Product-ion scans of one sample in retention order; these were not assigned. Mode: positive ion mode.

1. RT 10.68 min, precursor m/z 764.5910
peaks = {725.5823: 100}

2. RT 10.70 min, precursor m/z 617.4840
peaks = {616.4991: 1, 617.3822: 1, 617.4605: 100, 617.5348: 3}

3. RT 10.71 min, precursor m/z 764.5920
peaks = {725.5839: 100, 726.5896: 51}

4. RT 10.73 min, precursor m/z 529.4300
peaks = {71.0864: 11, 73.0285: 12, 85.1017: 15, 97.1003: 15, 105.0011: 100, 111.1177: 14, 123.0124: 21, 273.1889: 12, 291.1982: 14, 345.2100: 48}

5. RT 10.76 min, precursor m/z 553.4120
peaks = {263.1983: 6, 313.1817: 100, 314.1843: 19, 315.1790: 7}

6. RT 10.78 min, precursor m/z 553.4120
peaks = {263.1982: 6, 313.1815: 100, 313.2331: 2, 314.1841: 17, 315.1799: 6}

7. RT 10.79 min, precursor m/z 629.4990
peaks = {317.2081: 46, 613.4812: 100}

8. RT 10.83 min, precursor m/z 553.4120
peaks = {263.1985: 5, 313.1811: 100, 313.2318: 2, 314.1840: 18, 315.1812: 6}

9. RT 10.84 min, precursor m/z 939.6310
peaks = {938.5845: 1, 939.5034: 2, 939.6006: 100, 939.6926: 4, 939.7617: 1}

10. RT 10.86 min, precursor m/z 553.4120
peaks = {263.1980: 6, 313.1810: 100, 313.2310: 2, 314.1838: 19, 315.1795: 6}

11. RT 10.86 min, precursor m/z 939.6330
peaks = {938.5877: 1, 939.5104: 1, 939.6012: 100, 939.6917: 3, 939.7621: 1}

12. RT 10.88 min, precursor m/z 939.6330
peaks = {939.5139: 1, 939.6008: 100, 939.6945: 3}

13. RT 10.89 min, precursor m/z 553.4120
peaks = {263.1980: 5, 313.1812: 100, 313.2317: 3, 314.1845: 18, 315.1796: 6}

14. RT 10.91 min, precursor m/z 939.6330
peaks = {938.5803: 1, 939.5070: 1, 939.6006: 100, 939.6953: 3}

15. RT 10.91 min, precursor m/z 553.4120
peaks = {263.1984: 6, 313.1812: 100, 313.2324: 3, 314.1840: 18, 315.1804: 6}

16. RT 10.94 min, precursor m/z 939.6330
peaks = {938.5805: 1, 939.5033: 1, 939.6014: 100, 939.6979: 2}

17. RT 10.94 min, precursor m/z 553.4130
peaks = {263.1984: 6, 313.1814: 100, 313.2329: 3, 314.1840: 19, 315.1805: 7}

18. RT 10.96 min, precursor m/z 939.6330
peaks = {939.4999: 1, 939.6008: 100, 939.6995: 2}

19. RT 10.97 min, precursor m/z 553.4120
peaks = {263.1984: 6, 313.1814: 100, 313.2332: 4, 314.1845: 18, 315.1798: 6}

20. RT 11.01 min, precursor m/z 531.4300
peaks = {57.0697: 4, 69.0700: 3, 71.0858: 9, 73.0286: 9, 83.0860: 4, 85.1016: 12, 97.1018: 12, 105.0012: 100, 105.0307: 5, 106.0037: 4, 106.9976: 4, 111.1176: 13, 123.0118: 19, 125.1331: 2, 169.1956: 5, 177.0221: 2, 241.2160: 3, 273.1884: 14, 274.1917: 3, 291.1993: 14, 292.2030: 3, 345.2099: 45, 346.2125: 9, 347.2091: 3, 363.2197: 2}

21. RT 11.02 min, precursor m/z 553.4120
peaks = {263.1987: 6, 313.1818: 100, 313.2338: 4, 314.1849: 18, 315.1810: 7}

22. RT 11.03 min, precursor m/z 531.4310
peaks = {57.0699: 4, 69.0701: 3, 71.0859: 9, 73.0288: 10, 83.0861: 4, 85.1017: 12, 97.1018: 12, 105.0013: 100, 105.0310: 5, 106.0036: 4, 106.9975: 5, 111.1176: 12, 123.0118: 18, 125.1335: 2, 169.1956: 5, 177.0222: 3, 241.2167: 3, 273.1887: 14, 274.1916: 3, 291.1996: 14, 292.2016: 3, 345.2099: 44, 346.2129: 10, 347.2103: 3, 363.2210: 2}

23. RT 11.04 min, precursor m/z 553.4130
peaks = {263.1987: 6, 313.1817: 100, 313.2340: 4, 314.1849: 18, 315.1807: 7}

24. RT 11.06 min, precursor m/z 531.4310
peaks = {57.0699: 4, 69.0700: 3, 71.0857: 9, 73.0288: 10, 83.0860: 5, 85.1016: 12, 97.1016: 12, 105.0013: 100, 105.0309: 5, 106.0038: 4, 106.9974: 4, 111.1176: 13, 123.0119: 18, 125.1330: 2, 169.1956: 5, 177.0224: 2, 241.2163: 3, 273.1887: 14, 274.1916: 2, 291.1991: 15, 292.2024: 3, 345.2100: 44, 346.2129: 10, 347.2091: 3, 363.2205: 2}

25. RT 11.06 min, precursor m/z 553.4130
peaks = {263.1992: 5, 313.1817: 100, 313.2342: 4, 314.1850: 18, 315.1802: 6}

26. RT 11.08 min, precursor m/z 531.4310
peaks = {57.0698: 4, 69.0699: 3, 71.0858: 9, 73.0288: 9, 83.0861: 4, 85.1018: 12, 97.1019: 12, 105.0013: 100, 105.0310: 5, 106.0039: 4, 106.9979: 5, 111.1176: 12, 123.0119: 18, 125.1334: 2, 169.1962: 5, 177.0224: 2, 241.2163: 2, 273.1893: 13, 274.1918: 3, 291.1998: 14, 292.2029: 3, 345.2103: 43, 346.2131: 10, 347.2089: 3, 363.2198: 2}

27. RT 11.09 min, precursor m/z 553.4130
peaks = {263.1985: 5, 313.1815: 100, 313.2340: 4, 314.1846: 18, 315.1804: 6}

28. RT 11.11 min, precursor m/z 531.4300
peaks = {57.0698: 4, 69.0699: 3, 71.0858: 10, 73.0286: 9, 83.0860: 5, 85.1015: 13, 97.1017: 12, 105.0011: 100, 105.0304: 4, 106.0039: 4, 106.9968: 5, 111.1175: 12, 123.0116: 19, 125.1330: 2, 169.1953: 5, 177.0213: 3, 241.2162: 3, 273.1884: 15, 274.1908: 3, 291.1988: 14, 292.2021: 2, 345.2095: 45, 346.2123: 10, 347.2084: 3, 363.2191: 2}

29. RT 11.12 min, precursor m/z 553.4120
peaks = {263.1982: 5, 313.1812: 100, 313.2332: 4, 314.1844: 17, 315.1803: 6}

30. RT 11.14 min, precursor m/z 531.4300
peaks = {57.0697: 4, 69.0702: 3, 71.0861: 10, 73.0285: 11, 83.0866: 4, 85.1017: 12, 97.1017: 13, 105.0012: 100, 106.0038: 4, 106.9976: 4, 111.1174: 13, 113.1333: 2, 123.0117: 20, 125.1335: 3, 159.0108: 2, 169.1951: 5, 177.0229: 3, 241.2159: 3, 262.2537: 4, 273.1890: 15, 274.1927: 2, 291.1993: 16, 292.2026: 3, 345.2097: 45, 346.2127: 10, 347.2115: 4, 363.2199: 2}

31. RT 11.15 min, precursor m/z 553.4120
peaks = {263.1981: 5, 313.1812: 100, 314.1834: 16, 315.1785: 6}

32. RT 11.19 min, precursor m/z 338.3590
peaks = {69.0702: 20, 71.0861: 10, 81.0703: 22, 83.0860: 39, 85.1013: 12, 95.0860: 26, 97.1018: 48, 100.0764: 15, 109.1019: 25, 111.0803: 13, 111.1174: 31, 114.0918: 22, 121.1015: 22, 123.1173: 16, 125.0971: 15, 125.1330: 15, 128.1083: 18, 135.1175: 32, 137.1335: 10, 139.1120: 13, 142.1230: 12, 149.1329: 30, 153.1279: 10, 156.1388: 13, 163.1489: 15, 170.1546: 10, 177.1644: 11, 184.1701: 10, 212.2010: 10, 226.2165: 10, 256.2634: 25, 268.2635: 10, 303.3051: 71, 304.3076: 19, 321.3154: 100, 322.3197: 27}

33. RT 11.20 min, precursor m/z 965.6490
peaks = {281.0527: 100, 355.0696: 73}

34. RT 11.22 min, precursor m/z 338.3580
peaks = {69.0699: 22, 71.0856: 12, 81.0696: 24, 83.0862: 45, 85.1018: 12, 95.0862: 28, 97.1019: 54, 100.0764: 15, 107.0853: 11, 109.1021: 26, 111.0808: 13, 111.1179: 38, 114.0917: 23, 121.1010: 25, 123.1172: 18, 125.0968: 15, 125.1331: 13, 128.1071: 22, 135.1176: 32, 137.1331: 10, 139.1122: 15, 142.1232: 14, 149.1337: 31, 156.1397: 14, 163.1489: 17, 170.1537: 12, 177.1636: 11, 198.1848: 11, 226.2164: 11, 240.2336: 10, 256.2633: 56, 257.2669: 11, 303.3046: 75, 304.3080: 19, 321.3153: 100, 322.3189: 22}

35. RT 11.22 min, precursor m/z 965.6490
peaks = {281.0511: 100, 355.0707: 89, 429.0907: 94}

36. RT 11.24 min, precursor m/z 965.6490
peaks = {281.0506: 100, 355.0675: 70, 429.0875: 65, 430.0880: 49, 431.0862: 52}

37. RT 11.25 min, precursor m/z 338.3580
peaks = {69.0705: 22, 71.0851: 14, 81.0705: 21, 83.0856: 47, 85.1012: 18, 95.0855: 35, 97.1012: 56, 100.0769: 12, 109.1020: 31, 111.0807: 14, 111.1178: 34, 114.0916: 32, 121.1018: 19, 123.1166: 15, 125.0971: 17, 125.1333: 14, 128.1075: 18, 135.1168: 31, 137.1324: 11, 139.1132: 14, 142.1224: 16, 149.1324: 33, 156.1389: 13, 163.1490: 21, 170.1547: 14, 177.1640: 13, 184.1705: 11, 212.2005: 13, 240.2325: 11, 254.2482: 11, 256.2635: 70, 257.2661: 15, 303.3049: 89, 304.3074: 17, 321.3153: 100, 322.3186: 21}

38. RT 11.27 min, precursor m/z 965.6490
peaks = {221.0858: 45, 281.0513: 100, 282.0502: 36, 355.0695: 47, 356.0703: 41, 357.0699: 34, 429.0874: 55, 430.0887: 42, 431.0872: 42}

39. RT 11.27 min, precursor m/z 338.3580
peaks = {69.0702: 18, 71.0856: 10, 81.0699: 20, 83.0854: 36, 85.1013: 10, 95.0853: 32, 97.0652: 11, 97.1013: 46, 100.0761: 17, 109.1017: 25, 111.1174: 34, 114.0911: 24, 121.1020: 20, 123.1175: 18, 125.0972: 13, 125.1328: 14, 128.1072: 16, 135.1179: 33, 139.1131: 16, 142.1228: 17, 149.1324: 27, 153.1270: 9, 156.1382: 11, 163.1488: 19, 177.1647: 12, 184.1677: 12, 198.1865: 10, 205.1946: 10, 212.2005: 9, 256.2632: 58, 257.2675: 13, 298.3081: 11, 303.3044: 77, 304.3072: 21, 321.3145: 100, 322.3181: 20}

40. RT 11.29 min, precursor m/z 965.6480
peaks = {221.0844: 62, 281.0510: 100, 282.0518: 48, 283.0500: 40, 355.0693: 62, 356.0716: 45, 357.0682: 36, 429.0905: 62, 430.0874: 56, 431.0870: 51, 505.1071: 32}

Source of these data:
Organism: Camellia sinensis
Material: green tea
Project: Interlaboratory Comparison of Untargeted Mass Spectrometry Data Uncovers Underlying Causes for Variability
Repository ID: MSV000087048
